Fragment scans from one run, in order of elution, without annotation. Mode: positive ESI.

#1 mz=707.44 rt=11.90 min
Ion m/z	Abundance %
281.20	100
263.19	40
123.15	35
331.21	26
151.13	24
111.16	22
245.19	18
179.16	17
109.14	17
107.16	16
169.14	16
363.23	16
395.26	15
149.15	14
137.12	14
121.17	12
185.18	12
203.19	11
125.13	10
139.14	9
235.17	7
611.36	7
153.15	7
191.15	6
299.21	6
135.14	6
97.15	6
199.19	5

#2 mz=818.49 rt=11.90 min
Ion m/z	Abundance %
761.44	100
818.49	65
263.19	31
756.49	28
281.20	24
151.13	21
137.12	20
245.19	16
123.15	14
169.14	11
331.21	10
203.19	8
179.16	8
111.16	8
237.18	8
109.14	7
185.18	6
139.14	6
217.20	4
125.16	4
153.15	4
219.18	4
227.18	3
351.23	3
191.15	3
199.19	3
375.19	3
221.19	3

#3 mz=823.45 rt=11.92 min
Ion m/z	Abundance %
761.44	100
762.45	43
823.44	40
779.45	11
649.35	1

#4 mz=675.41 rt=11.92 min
Ion m/z	Abundance %
281.20	100
137.12	70
331.21	70
235.17	50
151.13	37
123.15	36
189.14	33
263.19	31
111.16	21
282.20	17
245.19	16
169.14	16
107.16	14
121.17	14
179.15	13
149.15	13
139.14	12
363.23	11
515.30	11
203.18	10
185.18	10
125.13	9
109.14	8
611.36	8
138.13	7
97.15	5
199.19	5
163.16	5

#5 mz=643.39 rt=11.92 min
Ion m/z	Abundance %
281.20	100
137.12	70
189.14	51
331.21	46
235.17	41
151.13	37
123.15	37
263.19	37
111.16	22
245.19	15
107.16	15
149.16	13
169.14	13
125.13	11
185.18	10
203.18	10
179.16	9
139.14	8
97.15	8
190.14	7
199.19	6
105.15	6
163.17	6
113.13	5
119.16	5
133.17	5
219.18	5
515.30	5

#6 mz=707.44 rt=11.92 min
Ion m/z	Abundance %
281.20	100
123.15	39
263.19	37
151.13	29
331.21	26
111.16	20
179.16	19
169.14	17
245.19	17
137.12	16
149.15	15
107.16	15
203.19	14
395.25	13
139.14	11
125.16	11
363.23	11
185.18	9
95.17	7
135.14	7
611.36	7
153.15	6
191.15	5
159.17	5
99.13	5
199.19	5
219.18	4
93.15	4

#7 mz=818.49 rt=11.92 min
Ion m/z	Abundance %
761.44	100
818.49	71
263.19	30
756.49	29
151.13	24
281.20	22
137.12	19
245.19	17
123.15	16
331.21	12
179.16	12
169.14	10
139.14	9
203.18	7
111.16	7
237.18	6
185.18	6
109.14	6
199.19	5
219.18	5
351.23	5
153.15	4
125.16	4
191.15	4
227.18	4
161.15	4
97.15	2
175.16	2

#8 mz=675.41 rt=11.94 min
Ion m/z	Abundance %
281.20	100
137.12	79
331.21	64
235.17	53
123.15	44
151.13	41
189.14	33
263.19	31
111.16	24
245.19	18
169.14	16
107.16	15
121.17	15
149.15	13
179.16	13
515.30	12
203.18	12
139.14	11
185.18	11
363.23	11
125.13	10
611.36	8
109.14	7
97.15	7
163.17	6
133.17	6
190.14	5
145.16	5

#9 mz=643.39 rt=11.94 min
Ion m/z	Abundance %
281.20	100
137.12	72
189.14	54
235.17	52
331.21	47
123.15	42
151.13	40
263.19	33
111.16	25
107.16	20
169.14	19
203.18	12
179.15	12
139.14	9
190.14	9
97.15	8
219.18	5
163.17	5
71.15	4

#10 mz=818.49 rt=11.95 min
Ion m/z	Abundance %
761.44	100
818.48	67
263.19	31
756.48	29
151.13	25
281.20	24
137.12	20
245.19	18
123.15	16
169.14	12
331.21	9
111.16	8
107.16	7
139.14	7
203.18	7
351.23	5
219.18	4
125.16	4
153.15	4

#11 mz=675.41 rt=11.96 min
Ion m/z	Abundance %
281.20	100
137.12	83
331.21	66
235.17	47
151.13	38
123.15	37
263.19	31
189.14	30
111.16	22
169.14	16
107.16	15
179.16	15
515.30	13
139.14	11
203.18	10
125.16	9
611.36	8
161.15	6
97.15	6
85.16	5
135.14	5
145.16	5
217.20	5
152.14	4
175.16	4

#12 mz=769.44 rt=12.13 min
Ion m/z	Abundance %
263.19	100
137.12	49
331.21	36
407.22	33
179.15	28
139.14	24
769.43	24
109.14	24
123.15	22
153.11	21
149.16	20
375.19	15
125.16	14
183.11	10
99.13	10
593.35	9
707.44	9
161.15	8
193.17	8
71.15	8
147.18	7
177.14	7
219.18	6
111.16	6
155.13	6
203.19	6
145.16	4
95.13	4

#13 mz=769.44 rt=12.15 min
Ion m/z	Abundance %
263.19	100
137.12	57
331.21	35
407.22	31
769.43	27
153.11	26
179.16	26
123.15	26
139.14	25
109.18	24
149.15	18
125.16	16
99.13	14
71.15	11
191.15	10
245.18	9
457.25	9
625.37	9
707.43	9
175.16	8
183.11	8
219.18	7
163.13	6
95.17	5

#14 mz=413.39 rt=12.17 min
Ion m/z	Abundance %
413.39	100
395.38	47
159.17	33
133.17	19
95.17	17
147.18	15
105.15	14
161.19	14
81.16	13
173.18	13
213.20	12
119.16	10
187.19	8
123.19	7
177.18	6
227.21	5

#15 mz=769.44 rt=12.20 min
Ion m/z	Abundance %
263.19	100
137.12	52
769.43	34
407.22	25
331.21	24
109.18	23
153.11	21
139.14	21
149.15	20
179.16	20
123.15	18
125.16	15
99.13	14
111.16	13
375.19	12
707.43	11
737.41	11
245.19	10
203.19	9
135.14	9
155.13	9
177.14	9
191.15	9
71.15	8
625.37	7
408.26	7
675.41	7
183.11	7

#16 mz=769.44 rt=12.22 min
Ion m/z	Abundance %
263.19	100
137.12	46
769.43	32
331.21	29
407.22	28
109.18	26
179.15	23
149.15	23
153.11	22
123.15	20
125.16	15
139.14	14
99.13	14
707.43	13
375.19	12
191.15	10
111.16	9
245.19	9
135.14	9
193.17	9
737.41	9
643.39	9
219.18	8
669.36	8
333.22	8
71.15	8
625.38	8
95.13	7

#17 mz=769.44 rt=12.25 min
Ion m/z	Abundance %
263.19	100
137.12	49
769.43	31
407.22	26
331.21	26
109.18	24
153.11	22
149.15	22
179.16	20
123.15	19
99.13	19
139.14	17
125.16	15
707.44	13
375.20	11
191.15	11
135.14	10
363.23	10
643.38	10
245.19	10
737.41	9
333.22	9
111.16	9
675.41	9
71.15	8
133.17	8
593.35	8
155.13	8

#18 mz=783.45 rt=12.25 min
Ion m/z	Abundance %
263.19	100
137.12	64
331.21	33
123.15	29
179.16	26
783.45	25
109.18	23
139.14	22
721.45	21
149.16	20
407.22	18
153.11	17
625.37	15
99.13	14
363.23	14
125.16	13
657.40	12
247.17	10
669.36	10
161.15	10
193.17	9
155.13	9
333.22	8
375.20	8
183.11	8
165.14	8
71.15	7
177.14	7

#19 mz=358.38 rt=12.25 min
Ion m/z	Abundance %
358.38	100
88.16	12
106.16	8
70.17	3

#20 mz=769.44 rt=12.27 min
Ion m/z	Abundance %
263.19	100
137.12	47
769.43	37
109.18	26
407.22	25
123.15	24
179.16	22
149.15	22
331.21	22
153.11	21
139.14	19
99.13	16
125.17	15
707.43	14
135.14	13
375.20	13
245.19	11
737.41	11
363.23	11
643.38	10
675.41	9
71.15	9
183.11	9
191.15	9
111.16	9
193.17	8
161.15	8
333.22	8

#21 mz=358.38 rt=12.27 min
Ion m/z	Abundance %
358.38	100
88.16	13
106.16	9
340.38	8
70.17	3

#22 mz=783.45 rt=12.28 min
Ion m/z	Abundance %
263.19	100
137.12	70
331.21	31
109.14	26
783.45	26
179.16	26
123.15	24
721.45	21
139.14	21
149.15	17
407.22	16
363.23	16
625.37	16
99.13	15
689.42	15
153.11	13
193.17	13
183.11	11
333.22	11
191.15	11
175.16	10
217.16	8
71.15	8
163.16	6
93.16	6
95.17	5

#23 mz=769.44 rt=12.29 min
Ion m/z	Abundance %
263.19	100
137.12	47
769.43	32
331.21	28
407.22	26
153.11	20
179.15	20
123.15	20
109.14	19
139.14	19
149.15	18
125.16	15
99.13	13
375.19	13
707.43	13
363.23	11
107.16	10
457.25	10
319.21	10
737.41	10
151.13	9
245.18	9
675.41	9
333.22	9
191.15	9
71.15	8
643.38	8
135.14	8

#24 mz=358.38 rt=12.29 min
Ion m/z	Abundance %
358.38	100
88.16	11
106.16	11
340.37	7
188.13	1

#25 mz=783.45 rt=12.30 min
Ion m/z	Abundance %
263.19	100
137.12	66
331.21	34
179.16	30
783.45	30
721.45	27
123.15	26
109.14	24
149.16	21
407.22	20
139.14	20
153.11	17
625.37	17
99.13	16
363.23	15
125.16	14
593.35	14
689.42	12
657.40	12
245.19	10
177.14	10
333.22	10
71.15	9
135.14	9
193.17	8
161.15	8
111.16	8
183.11	8

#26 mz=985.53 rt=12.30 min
Ion m/z	Abundance %
985.53	100
923.53	100
967.52	8
905.52	6

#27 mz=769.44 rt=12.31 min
Ion m/z	Abundance %
263.19	100
137.12	48
407.22	32
769.43	30
331.21	28
179.16	23
109.18	21
153.11	21
123.15	20
149.15	16
139.14	16
99.13	15
375.19	14
125.16	13
707.43	12
363.23	10
151.13	10
643.38	9
737.41	9
333.22	9
245.19	9
191.15	9
107.16	9
319.21	9
135.14	9
457.25	9
71.15	8
183.11	8

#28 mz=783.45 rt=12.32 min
Ion m/z	Abundance %
263.19	100
137.12	65
331.21	38
783.45	30
179.15	29
721.45	25
123.15	24
109.18	24
139.14	22
407.22	21
149.15	21
153.11	19
363.23	19
657.40	16
625.37	15
99.13	15
151.13	14
125.16	13
689.42	13
593.35	12
247.16	12
135.14	11
319.21	11
193.17	11
333.22	10
669.36	10
111.16	10
155.13	10

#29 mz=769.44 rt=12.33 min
Ion m/z	Abundance %
263.19	100
137.12	49
407.22	31
769.43	30
331.21	29
179.16	21
109.18	21
123.15	19
153.11	18
149.15	17
139.14	16
375.19	15
99.13	14
125.16	13
363.23	12
707.43	11
151.13	11
457.25	11
643.38	10
319.21	10
245.19	9
333.22	9
107.16	9
675.41	9
737.41	8
191.15	8
71.15	8
183.11	8

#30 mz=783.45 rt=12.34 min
Ion m/z	Abundance %
263.19	100
137.12	68
331.21	35
179.16	30
123.15	28
783.45	26
109.14	25
721.45	22
139.14	22
149.15	21
407.22	19
151.13	17
153.11	17
625.37	17
125.16	15
657.40	15
363.23	15
99.13	14
689.42	13
375.19	12
593.35	12
135.14	11
191.15	11
247.16	10
71.15	10
669.36	10
113.13	10
333.22	10

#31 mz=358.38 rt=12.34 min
Ion m/z	Abundance %
358.38	100
88.16	13
106.16	12
340.38	8
70.17	5

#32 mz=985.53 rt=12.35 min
Ion m/z	Abundance %
923.53	100
985.53	94
941.54	15
967.52	8
905.52	7

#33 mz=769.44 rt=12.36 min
Ion m/z	Abundance %
263.19	100
137.12	54
407.22	30
769.43	28
331.21	27
179.16	22
109.18	21
153.11	21
149.15	21
123.15	20
139.14	18
99.13	15
125.16	15
375.19	14
151.13	12
107.16	11
707.44	10
363.23	10
245.19	10
71.15	9
333.22	9
191.15	9
643.38	9
457.25	9
135.14	9
737.41	9
319.21	8
133.17	8

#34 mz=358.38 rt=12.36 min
Ion m/z	Abundance %
358.38	100
88.16	13
106.16	11
340.38	8
70.17	3

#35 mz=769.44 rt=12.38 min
Ion m/z	Abundance %
263.19	100
137.12	57
769.44	34
179.16	26
331.21	26
109.18	25
407.22	25
153.11	24
123.15	24
149.15	22
99.13	20
139.14	19
125.16	17
375.19	14
151.13	12
707.44	12
135.14	11
319.21	11
245.19	10
363.23	10
71.15	10
183.11	9
155.13	9
333.22	9
191.15	9
111.16	9
737.41	9
133.17	8

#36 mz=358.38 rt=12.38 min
Ion m/z	Abundance %
358.38	100
106.16	12
88.16	12
340.37	7
70.17	4

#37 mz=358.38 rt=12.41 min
Ion m/z	Abundance %
358.38	100
88.16	14
106.16	10
340.37	9
70.17	4
163.14	2
190.14	1

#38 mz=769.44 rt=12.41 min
Ion m/z	Abundance %
263.19	100
137.12	45
769.43	38
153.11	30
109.14	29
179.16	24
331.21	23
123.15	22
407.22	19
99.13	17
139.14	16
149.15	16
125.16	13
707.44	11
111.16	11
71.15	11
219.17	11
457.25	10
643.38	9
135.15	9
175.16	8
333.22	8
161.15	7
95.13	6
183.11	6
193.17	6
163.17	5

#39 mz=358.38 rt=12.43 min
Ion m/z	Abundance %
358.38	100
88.16	15
106.16	12
340.38	8
70.17	4
163.14	3

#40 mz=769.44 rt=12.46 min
Ion m/z	Abundance %
263.19	100
153.11	77
109.14	62
137.12	36
769.43	34
179.16	33
123.15	25
223.17	23
149.15	20
99.13	19
331.21	16
393.20	14
457.25	14
125.17	13
139.14	13
737.41	12
205.16	11
245.19	10
719.40	10
113.13	9
687.37	9
371.24	9
193.17	8
219.18	8
95.13	8
133.17	8
161.15	8
71.15	7

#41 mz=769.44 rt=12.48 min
Ion m/z	Abundance %
263.19	100
153.11	81
109.14	75
769.43	47
179.16	39
137.12	37
223.17	28
123.15	22
125.16	20
149.15	19
99.13	19
139.14	15
425.22	15
331.21	15
393.20	14
205.16	13
737.41	13
719.40	11
687.37	11
133.17	11
349.22	10
111.16	9
155.13	9
181.13	9
71.15	8
191.15	8
255.19	8
161.15	8

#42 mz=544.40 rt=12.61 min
Ion m/z	Abundance %
544.40	100
542.33	23
212.15	19
466.37	13
196.16	10
156.14	9
134.12	9
494.37	9
512.38	8
172.13	8
130.13	7
226.16	6
95.17	6
81.16	5
174.14	5
119.16	5
408.37	5
260.23	5
145.16	4
346.33	4

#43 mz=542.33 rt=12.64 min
Ion m/z	Abundance %
542.33	100
212.15	26
156.14	25
196.15	19
226.16	13
172.13	12
174.14	9
134.12	9
119.16	7
105.15	6
130.13	6
208.15	5
322.20	5
91.14	4

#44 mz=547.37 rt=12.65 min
Ion m/z	Abundance %
134.12	100
130.13	87
106.14	29
172.13	23
144.14	21
148.13	20
132.15	17
510.34	14
119.16	13
157.16	13
319.26	12
468.33	11
280.19	10
213.20	8
175.20	8
197.17	8
199.19	8
265.22	8
81.16	7
184.16	7
173.18	7
121.17	7
211.19	7
450.32	7
209.17	6
187.19	6
237.20	6
223.18	5

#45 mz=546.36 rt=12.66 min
Ion m/z	Abundance %
134.12	100
130.13	80
106.14	25
172.13	25
148.13	20
144.14	19
132.15	17
510.34	16
145.16	15
157.16	14
319.26	12
280.19	11
159.17	11
119.16	11
468.33	11
213.20	10
81.16	9
265.22	9
197.17	9
185.18	8
176.12	8
173.18	8
210.17	8
199.19	7
450.32	7
169.15	7
544.34	6
204.14	5

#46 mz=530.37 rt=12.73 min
Ion m/z	Abundance %
530.36	100
212.15	38
156.14	24
196.16	24
512.36	20
172.13	17
226.16	11
174.14	10
105.15	10
133.17	9
93.16	5

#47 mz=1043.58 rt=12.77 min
Ion m/z	Abundance %
1043.57	100
981.57	72
889.53	39
951.52	37
999.58	14
907.54	5
743.43	3

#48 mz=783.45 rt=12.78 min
Ion m/z	Abundance %
263.19	100
137.12	77
331.21	34
179.16	34
109.14	32
123.15	28
139.14	28
783.45	23
721.45	23
149.15	21
153.11	20
99.13	19
407.22	19
125.16	18
151.13	17
625.37	16
657.40	16
363.23	14
135.14	14
593.35	13
193.17	13
247.17	12
113.13	12
333.22	12
689.42	11
71.15	10
133.17	10
191.15	10

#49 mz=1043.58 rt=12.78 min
Ion m/z	Abundance %
1043.57	100
981.57	72
889.52	40
951.52	38
999.58	13
743.43	4
761.44	3

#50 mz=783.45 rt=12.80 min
Ion m/z	Abundance %
263.19	100
137.12	79
123.15	33
179.15	31
783.45	31
331.21	29
109.14	29
139.14	26
721.45	24
407.22	23
149.16	22
153.11	21
125.17	19
151.13	18
99.13	16
657.40	16
625.37	15
111.16	14
363.23	14
689.42	14
193.17	14
135.15	13
593.35	13
177.14	12
247.17	12
333.22	11
183.11	11
71.15	10

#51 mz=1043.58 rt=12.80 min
Ion m/z	Abundance %
1043.57	100
981.57	68
889.53	40
951.53	36
999.58	13
761.44	3

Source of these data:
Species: Streptomyces sp.
Time: 12 days
Method: positive mode LC-MS/MS
Material: culture supernatant and cell pellet extract
Strain: SCSIO 001680 (strain 63)
Medium: SM10
Study: Streptomyces sp. SCSIO 001680 associated with nudibranch
Keywords: streptomyces metablom
Repository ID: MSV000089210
